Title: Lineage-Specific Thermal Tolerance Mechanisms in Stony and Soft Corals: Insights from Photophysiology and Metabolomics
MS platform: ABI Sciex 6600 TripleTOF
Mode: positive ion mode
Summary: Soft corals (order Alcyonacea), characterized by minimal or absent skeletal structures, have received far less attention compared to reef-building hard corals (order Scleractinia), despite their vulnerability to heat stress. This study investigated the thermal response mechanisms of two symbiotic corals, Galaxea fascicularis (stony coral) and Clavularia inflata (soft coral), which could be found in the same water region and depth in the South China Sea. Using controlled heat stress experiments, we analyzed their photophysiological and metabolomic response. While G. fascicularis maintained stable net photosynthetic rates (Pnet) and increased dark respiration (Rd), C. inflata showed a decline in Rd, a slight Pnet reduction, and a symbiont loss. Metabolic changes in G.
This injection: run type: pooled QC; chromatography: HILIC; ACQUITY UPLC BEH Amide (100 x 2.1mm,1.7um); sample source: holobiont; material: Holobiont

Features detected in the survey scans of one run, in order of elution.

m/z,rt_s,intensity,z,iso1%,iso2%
656.547,88,1.3e7,1,42,12
979.538,88,2.4e6,-,-,-
609.452,88,2.1e6,-,-,-
375.214,88,2.1e6,-,-,-
333.206,88,1.4e6,-,-,-
533.371,88,1.4e6,-,-,-
311.237,88,1.2e6,-,-,-
377.305,89,1.2e7,1,30,-
395.316,89,1.1e7,1,31,-
948.567,89,7.2e6,-,-,-
946.552,89,5.4e6,1,61,-
950.581,89,3.7e6,-,-,-
760.531,89,2.7e6,1,51,-
633.451,89,1.7e6,-,-,-
359.294,89,1.6e6,-,-,-
118.061,89,1.4e6,-,-,-
376.321,89,1.4e6,-,-,-
952.596,89,1.3e6,-,-,-
319.114,89,1.3e6,-,-,-
162.998,89,1.2e6,-,-,-
928.542,89,1.2e6,-,-,-
887.554,89,1.1e6,-,-,-
461.177,89,1.1e6,-,-,-
558.488,89,6.7e6,1,42,-
540.478,89,2.1e6,-,-,-
930.557,89,1.4e6,-,-,-
372.347,89,1.3e6,-,-,-
626.220,89,1.3e6,-,-,-
570.488,89,1.3e6,-,-,-
951.510,89,1.2e6,-,-,-
956.571,89,1.1e6,-,-,-
720.541,90,8.3e6,1,51,22
738.550,90,2.0e6,-,-,-
582.364,90,1.5e6,-,-,-
251.066,90,1.3e6,-,-,-
738.291,90,1.2e6,-,-,-
563.204,90,1.1e6,-,-,-
403.284,91,4.1e6,1,35,-
370.259,91,1.8e6,-,-,-
72.081,91,1.3e6,-,-,-
339.119,91,1.2e6,-,-,-
326.143,91,1.2e6,-,-,-
505.340,91,9.5e6,1,25,-
478.329,91,3.7e6,1,24,-
344.228,91,1.7e6,-,-,-
673.234,91,1.5e6,-,-,-
370.132,91,1.2e6,-,-,-
424.141,91,1.1e6,-,-,-
275.124,91,1.1e6,-,-,-
588.414,92,3.9e6,2,73,-
515.187,92,2.8e6,-,-,-
846.585,92,2.7e6,1,58,-
242.284,92,2.6e6,-,-,-
327.202,92,2.0e6,-,-,-
323.087,92,1.9e6,-,-,-
265.119,92,1.5e6,-,-,-
226.108,92,1.4e6,-,-,-
153.114,92,1.3e6,-,-,-
191.154,92,1.2e6,-,-,-
805.275,92,1.1e6,-,-,-
96.056,93,8.3e6,-,-,-
134.071,93,4.9e6,-,-,-
356.134,93,2.6e6,-,-,-
140.093,93,2.0e6,-,-,-
126.103,93,1.5e6,-,-,-
200.118,93,1.3e6,-,-,-
81.045,93,1.1e6,-,-,-
111.067,93,6.1e6,-,-,-
159.092,93,1.7e6,-,-,-
359.258,93,1.4e6,-,-,-
110.060,93,1.3e6,-,-,-
371.219,94,1.3e7,1,19,-
213.113,94,2.3e6,-,-,-
910.713,94,1.5e6,-,-,-
571.201,94,1.3e6,-,-,-
84.064,94,1.1e6,-,-,-
262.238,95,6.7e6,-,-,-
88.956,95,4.0e6,-,-,-
374.363,95,3.2e6,-,-,-
515.319,95,2.6e6,-,-,-
284.295,95,2.2e6,-,-,-
119.086,95,1.5e6,-,-,-
510.364,95,1.4e6,-,-,-
137.107,95,3.1e6,-,-,-
188.118,95,2.0e6,-,-,-
306.264,95,1.6e6,-,-,-
785.617,95,1.6e6,-,-,-
777.492,95,1.3e6,-,-,-
584.209,95,1.3e6,-,-,-
607.436,95,1.2e6,-,-,-
936.371,95,1.2e6,-,-,-
337.274,95,1.1e6,-,-,-
718.242,95,1.1e6,-,-,-
331.284,96,2.2e6,-,-,-
85.051,96,1.6e6,-,-,-
313.274,97,1.1e7,1,22,-
154.123,97,3.4e6,-,-,-
335.258,97,1.6e6,-,-,-
161.133,97,1.6e6,-,-,-
198.103,97,1.4e6,-,-,-
171.117,97,1.3e6,-,-,-
152.118,97,1.3e6,-,-,-
173.107,97,1.3e6,-,-,-
796.718,97,1.1e6,-,-,-
225.113,97,1.1e6,-,-,-
493.280,97,7.0e6,1,30,-
353.270,97,3.1e6,-,-,-
200.093,97,2.2e6,-,-,-
186.103,97,1.9e6,-,-,-
261.221,97,1.8e6,-,-,-
95.086,97,1.7e6,-,-,-
184.087,97,1.3e6,-,-,-
203.129,97,1.3e6,-,-,-
89.071,97,1.1e6,-,-,-
259.206,98,9.1e6,1,23,-
333.242,98,7.5e6,1,29,-
530.333,98,7.2e6,1,39,-
275.201,98,5.7e6,1,19,-
241.195,98,5.2e6,-,-,-
495.296,98,3.2e6,1,38,-
610.426,98,3.0e6,2,73,-
277.216,98,2.6e6,-,-,-
328.357,98,1.8e6,-,-,-
551.262,98,1.6e6,-,-,-
806.568,98,1.6e6,-,-,-
251.103,98,1.5e6,-,-,-
110.097,98,1.3e6,-,-,-
178.134,98,1.3e6,-,-,-
332.230,98,1.2e6,-,-,-
775.478,98,1.2e6,-,-,-
211.098,98,1.1e6,-,-,-
187.148,98,1.1e6,-,-,-
535.289,99,5.6e6,1,34,-
297.144,99,2.4e6,-,-,-
75.055,99,1.3e6,-,-,-
180.113,99,1.2e6,-,-,-
227.129,99,1.1e6,-,-,-
190.109,99,2.3e6,-,-,-
143.118,99,2.1e6,-,-,-
107.060,99,2.0e6,-,-,-
178.098,99,1.3e6,-,-,-
751.477,99,1.2e6,-,-,-
85.040,100,3.6e6,-,-,-
128.107,100,2.4e6,-,-,-
388.254,100,2.3e6,-,-,-
459.209,100,1.4e6,-,-,-
191.129,100,1.2e6,-,-,-
216.124,100,1.2e6,-,-,-
227.104,100,1.1e6,-,-,-
165.077,100,1.1e6,-,-,-
574.431,101,6.3e6,1,38,-
596.414,101,3.5e6,1,29,-
98.097,101,1.8e6,-,-,-
561.419,101,1.4e6,-,-,-
166.098,101,2.2e6,-,-,-
953.521,101,1.8e6,-,-,-
228.124,101,1.2e6,-,-,-
349.274,102,1.1e7,1,29,-
300.326,102,5.6e6,-,-,-
89.068,102,4.1e6,-,-,-
151.123,102,2.9e6,-,-,-
904.593,102,1.6e6,-,-,-
229.120,102,1.2e6,-,-,-
177.088,102,1.2e6,-,-,-
203.104,102,1.1e6,-,-,-
356.154,103,9.6e6,-,-,-
560.416,103,3.6e6,-,-,-
582.398,103,2.4e6,-,-,-
347.335,103,2.2e6,-,-,-
325.237,103,2.0e6,-,-,-
285.242,103,1.8e6,-,-,-
413.155,103,1.2e6,-,-,-
484.212,103,1.2e6,-,-,-
194.154,103,1.1e6,-,-,-
392.145,103,1.1e6,-,-,-
331.263,103,2.1e6,-,-,-
355.114,103,1.9e6,-,-,-
951.508,103,1.3e6,-,-,-
233.190,103,1.2e6,-,-,-
820.572,104,6.4e6,-,-,-
584.355,104,2.0e6,-,-,-
955.539,104,1.6e6,-,-,-
336.239,104,1.5e6,-,-,-
433.181,104,1.4e6,-,-,-
353.134,104,1.3e6,-,-,-
175.123,104,1.1e6,-,-,-
450.379,105,1.2e7,1,29,-
363.251,105,3.8e6,-,-,-
586.225,105,2.5e6,-,-,-
204.124,105,1.2e6,-,-,-
125.071,105,3.7e6,-,-,-
824.603,105,2.9e6,-,-,-
711.561,105,1.3e6,-,-,-
341.134,106,8.4e6,-,-,-
632.440,106,2.4e6,2,69,-
294.279,106,2.1e6,-,-,-
154.061,106,1.7e6,-,-,-
842.599,106,1.3e6,-,-,-
501.172,106,1.2e6,-,-,-
724.275,106,1.2e6,-,-,-
